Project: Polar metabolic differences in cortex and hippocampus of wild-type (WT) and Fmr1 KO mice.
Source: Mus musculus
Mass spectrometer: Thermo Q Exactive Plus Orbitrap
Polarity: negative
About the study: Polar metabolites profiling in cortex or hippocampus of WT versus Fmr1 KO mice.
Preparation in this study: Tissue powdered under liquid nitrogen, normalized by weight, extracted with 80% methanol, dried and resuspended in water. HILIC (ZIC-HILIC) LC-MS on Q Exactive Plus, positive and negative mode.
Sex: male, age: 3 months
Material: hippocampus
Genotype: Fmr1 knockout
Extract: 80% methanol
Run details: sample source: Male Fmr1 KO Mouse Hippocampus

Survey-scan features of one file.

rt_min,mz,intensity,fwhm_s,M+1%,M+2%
6.88,390.982,3.5e4,32,-,-
6.89,485.141,5.0e4,13,20,-
6.91,347.026,3.8e4,53,-,-
6.91,209.030,3.0e4,20,-,-
6.93,99.007,1.9e5,32,-,-
6.93,336.899,5.6e4,82,32,20
6.93,215.092,4.4e4,45,-,-
6.93,139.006,3.5e4,46,-,-
6.95,218.022,7.3e4,20,-,-
6.95,145.061,4.2e4,36,-,-
6.95,124.006,3.8e4,27,-,-
6.95,292.892,3.4e4,43,-,-
6.98,421.079,5.8e4,13,23,-
6.98,308.013,3.8e4,20,-,-
6.98,242.103,3.6e4,29,-,-
6.98,258.015,3.5e4,17,-,-
6.98,216.088,3.4e4,29,-,-
6.98,182.988,3.3e4,7,-,-
7.00,163.039,1.0e5,20,-,-
7.00,405.105,9.9e4,13,24,-
7.00,401.157,5.7e4,18,23,-
7.00,406.903,4.1e4,29,26,-
7.00,135.044,4.1e4,43,-,-
7.00,170.081,3.8e4,38,-,-
7.00,96.984,3.3e4,39,-,-
7.01,399.097,1.1e5,14,-,-
7.01,245.151,4.2e4,16,-,-
7.03,147.029,2.5e5,12,-,-
7.03,403.556,2.1e5,33,-,-
7.03,232.924,1.9e5,33,-,-
7.03,149.044,1.5e5,19,-,-
7.03,391.155,1.2e5,16,-,-
7.03,196.028,1.2e5,32,-,-
7.03,242.041,1.1e5,20,6,-
7.03,173.957,9.3e4,68,-,-
7.03,302.055,6.0e4,17,-,-
7.03,119.049,5.4e4,22,-,-
7.03,107.049,5.2e4,248,-,-
7.03,809.123,4.5e4,17,-,-
7.03,220.046,4.4e4,19,-,-
7.03,203.051,4.2e4,17,-,-
7.03,174.012,3.6e4,30,-,-
7.03,432.010,3.5e4,13,31,-
7.03,119.034,3.5e4,30,-,-
7.03,544.229,3.4e4,12,35,-
7.03,138.022,3.2e4,13,-,-
7.05,143.107,2.8e5,19,10,-
7.05,212.023,2.1e5,17,-,-
7.05,105.018,1.7e5,19,-,-
7.05,122.975,6.0e4,85,-,-
7.05,225.055,5.5e4,26,-,-
7.05,145.051,5.3e4,6,-,-
7.05,372.094,5.0e4,15,30,-
7.05,333.013,4.8e4,15,-,-
7.05,89.020,4.1e4,12,-,-
7.05,216.099,3.9e4,19,-,-
7.05,124.987,3.3e4,26,-,-
7.07,99.007,1.9e5,33,-,-
7.07,354.083,9.2e4,18,18,-
7.07,200.023,4.7e4,23,-,-
7.07,304.080,4.3e4,15,-,-
7.08,404.058,5.6e4,30,34,-
7.10,116.070,3.2e5,12,6,-
7.10,159.077,2.6e5,17,8,-
7.10,341.172,1.7e5,14,19,2
7.10,808.120,1.2e5,38,-,-
7.10,222.098,1.2e5,4,-,-
7.10,252.109,7.0e4,16,6,-
7.10,189.040,6.6e4,22,-,-
7.10,155.946,5.2e4,59,-,-
7.10,363.154,3.6e4,16,17,14
7.10,326.062,3.5e4,15,-,-
7.10,348.087,1.0e5,20,-,-
7.12,175.072,9.9e4,24,-,-
7.12,166.017,8.1e4,43,-,-
7.12,140.071,6.8e4,104,-,-
7.12,141.066,6.2e4,19,-,-
7.12,254.698,5.6e4,16,-,-
7.12,134.035,3.0e4,10,-,-
7.15,283.069,1.1e5,17,15,-
7.15,83.012,9.2e4,52,-,-
7.17,221.066,8.1e4,12,-,-
7.17,205.082,6.7e4,24,-,-
7.17,378.105,5.0e4,23,-,-
7.17,241.094,4.5e4,20,-,-
7.17,244.130,4.0e4,17,-,-
7.17,246.109,3.7e4,19,-,-
7.19,384.118,5.5e4,15,-,-
7.22,132.056,3.2e5,6,-,-
7.22,109.039,2.2e5,20,-,-
7.22,145.051,1.8e5,6,-,-
7.22,120.056,1.5e5,6,-,-
7.22,131.035,1.5e5,4,-,-
7.22,91.029,1.4e5,6,-,-
7.22,148.051,1.3e5,4,-,-
7.22,171.066,1.2e5,12,-,-
7.22,163.061,1.1e5,6,-,-
7.22,134.035,1.0e5,4,-,-
7.22,245.114,1.0e5,38,-,-
7.22,186.078,8.7e4,4,-,-
7.22,92.024,8.2e4,6,-,-
7.22,150.066,6.8e4,13,-,-
7.22,175.061,6.4e4,23,-,-
7.22,202.072,6.3e4,6,-,-
7.22,124.050,4.7e4,6,-,-
7.22,144.102,4.1e4,22,-,-
7.22,184.061,4.1e4,7,-,-
7.22,225.038,3.1e4,14,-,-
7.22,383.114,3.3e5,14,-,-
7.24,182.996,8.5e4,33,-,-
7.24,78.966,5.7e4,123,-,-
7.24,733.187,4.5e4,17,-,-
7.24,141.016,4.5e4,20,-,-
7.24,160.097,4.1e4,20,-,-
7.24,168.049,3.3e4,38,-,-
7.24,86.023,2.9e4,36,-,-
7.27,429.152,5.1e4,42,-,-
7.27,132.029,4.1e4,32,-,-
7.27,215.056,4.0e4,26,-,-
7.27,203.092,4.0e4,29,-,-
7.27,164.038,3.6e4,16,-,-
7.29,755.168,3.8e4,19,-,-
7.29,131.070,3.1e4,43,-,-
7.31,142.998,2.4e5,17,-,-
7.31,195.074,4.4e4,17,-,-
7.31,144.029,3.8e4,22,-,-
7.32,267.073,3.4e4,6,-,-
7.34,83.024,1.5e5,14,-,-
7.34,96.968,9.5e4,27,-,-
7.34,122.035,6.2e4,9,-,-
7.34,133.051,5.8e4,6,-,-
7.34,130.040,5.7e4,9,-,-
7.34,136.050,5.5e4,14,-,-
7.34,82.040,5.0e4,16,-,-
7.34,147.067,5.0e4,7,-,-
7.34,107.043,5.0e4,7,-,-
7.34,110.035,4.8e4,6,-,-
7.34,89.020,3.6e4,25,-,-
7.34,198.078,3.1e4,6,-,-
7.34,93.008,3.0e4,9,-,-
7.36,239.003,2.7e5,19,-,-
7.36,75.007,1.7e5,22,-,-
7.36,74.992,8.6e4,85,-,-
7.36,305.081,6.0e4,17,-,-
7.36,137.033,5.7e4,19,-,-
7.36,149.060,3.1e4,39,-,-
7.37,572.034,4.0e4,27,-,-
7.39,136.032,2.7e5,20,-,-
7.39,334.992,9.5e4,15,-,-
7.39,327.057,1.7e5,20,-,-
7.41,437.026,1.9e5,25,15,-
7.41,285.536,1.6e5,29,-,-
7.41,288.056,6.4e4,18,16,-
7.41,610.036,4.8e4,22,-,-
7.41,575.088,3.4e4,22,-,-
7.41,315.985,4.0e4,17,-,-
7.41,279.053,3.5e4,16,-,-
7.43,116.070,2.8e5,19,-,-
7.43,134.046,2.6e5,35,-,-
7.43,88.039,2.5e5,61,-,-
7.43,117.018,2.0e5,22,-,-
7.43,238.007,6.6e4,22,-,-
7.43,188.939,3.9e4,32,-,-
7.46,170.996,2.8e5,75,-,-
7.46,96.968,1.7e5,9,-,-
7.46,131.035,1.5e5,6,-,-
7.46,316.981,1.5e5,18,11,7
7.46,157.051,1.4e5,6,-,-
7.46,118.040,1.1e5,6,-,-
7.46,121.051,9.1e4,14,-,-
7.46,323.079,8.9e4,16,-,-
7.46,361.007,5.4e4,23,-,-
7.46,105.045,5.4e4,13,-,-
7.46,144.056,5.3e4,6,-,-
7.46,187.061,5.3e4,29,-,-
7.46,162.066,4.8e4,14,-,-
7.46,135.034,3.8e4,6,-,-
7.46,394.958,3.8e4,11,-,-
7.46,202.072,3.2e4,16,-,-
7.46,225.089,3.2e4,5,-,-
7.48,143.107,2.5e5,36,11,-
7.48,96.976,1.0e5,111,-,-
7.48,243.062,3.2e4,16,-,-
7.49,616.046,7.9e4,22,18,-
7.49,572.128,3.0e4,17,-,-
7.51,265.148,9.0e4,93,-,-
7.51,245.056,3.8e4,16,-,-
7.51,156.066,3.5e4,15,-,-
7.51,435.055,4.8e4,12,13,-
7.53,189.003,2.2e5,25,-,-
7.53,413.072,7.3e4,12,20,-
7.53,137.986,7.0e4,17,-,-
7.53,283.030,4.0e4,17,-,-
7.53,286.038,3.9e4,19,-,-
7.53,135.044,3.0e4,20,-,-
7.53,305.045,9.7e4,22,-,-
7.53,267.025,7.6e4,16,-,-
7.55,121.028,3.1e5,65,-,-
7.55,152.995,1.4e5,17,-,-
7.55,178.071,8.5e4,15,-,-
